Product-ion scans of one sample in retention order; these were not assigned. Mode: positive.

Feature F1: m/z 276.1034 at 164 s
mz,intensity
200.0850,100
141.0118,21
201.0898,15
244.0746,13
185.0622,6
202.0835,6
202.0986,5
276.1009,4
143.0276,3

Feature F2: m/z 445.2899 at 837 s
mz,intensity
133.0857,100
177.1118,30
89.0596,23
102.0669,18
124.0806,18
155.0985,12
146.0932,7
134.0889,7
221.1380,5
131.0701,4
111.0724,3
103.0389,3

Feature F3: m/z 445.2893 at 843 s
mz,intensity
133.0854,100
177.1121,25
124.0810,20
89.0594,18
102.0669,18
155.0985,12
146.0948,6
111.0733,5
131.0696,5
134.0916,5
103.0388,5
221.1367,4

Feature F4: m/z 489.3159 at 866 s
mz,intensity
133.0856,100
177.1117,33
89.0595,22
102.0671,16
124.0801,16
155.0984,14
146.0930,9
134.0887,7
221.1389,5
131.0694,5
175.0962,3
111.0722,3

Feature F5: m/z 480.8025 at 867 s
mz,intensity
133.0853,100
89.0598,23
177.1116,23
102.0670,20
124.0799,15
155.0987,9
131.0688,5
146.0931,5
134.0891,4
221.1360,4
111.0727,4

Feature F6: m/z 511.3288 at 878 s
mz,intensity
133.0855,100
177.1119,35
89.0595,22
124.0803,16
102.0670,15
155.0984,14
146.0931,7
221.1372,6
134.0887,6
131.0700,6
199.1248,4
178.1150,3
175.0959,3
87.0444,3

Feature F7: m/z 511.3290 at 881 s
mz,intensity
133.0854,100
177.1117,33
89.0594,21
102.0672,17
124.0804,15
155.0980,12
131.0692,7
146.0932,6
134.0890,6
221.1377,5
111.0727,3
175.0949,3

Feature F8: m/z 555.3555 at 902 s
mz,intensity
133.0853,100
177.1113,35
89.0590,20
102.0671,13
155.0978,13
124.0796,13
146.0929,8
221.1375,6
134.0887,6
131.0699,6
175.0957,5
199.1243,4
178.1154,3
117.0902,3

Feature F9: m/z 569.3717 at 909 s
mz,intensity
133.0850,100
177.1118,30
89.0592,23
102.0673,20
124.0804,19
155.0979,11
131.0690,10
146.0934,6
134.0887,6
221.1362,5
117.0903,5
175.0947,5

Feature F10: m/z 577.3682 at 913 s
mz,intensity
133.0856,100
177.1117,37
89.0595,19
124.0802,14
102.0673,13
155.0981,12
146.0929,7
221.1368,7
131.0693,6
134.0897,6
199.1243,4
175.0953,3
87.0436,3
117.0903,3

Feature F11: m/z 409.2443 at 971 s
mz,intensity
215.1270,100
199.1326,98
216.1307,14
200.1340,9
259.1530,8
125.0946,7
245.1385,5

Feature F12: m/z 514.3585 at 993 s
mz,intensity
215.1272,100
259.1531,15
303.1791,13
216.1311,11
199.1323,8
133.0854,8
347.2058,5
479.2861,4

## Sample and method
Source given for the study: freshwater phytoplankton environmental sample
Instrument: impact
Method: C18 reversed-phase, ESI positive, Bruker Impact HD QTOF
Extract: 75% methanol in water
Material: plankton net biomass from pond surface water
Setting: eutrophic fishpond
Dataset: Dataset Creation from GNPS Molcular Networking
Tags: cyanobacteria, cyanopeptides, eutrophication, harmful bloom
Repository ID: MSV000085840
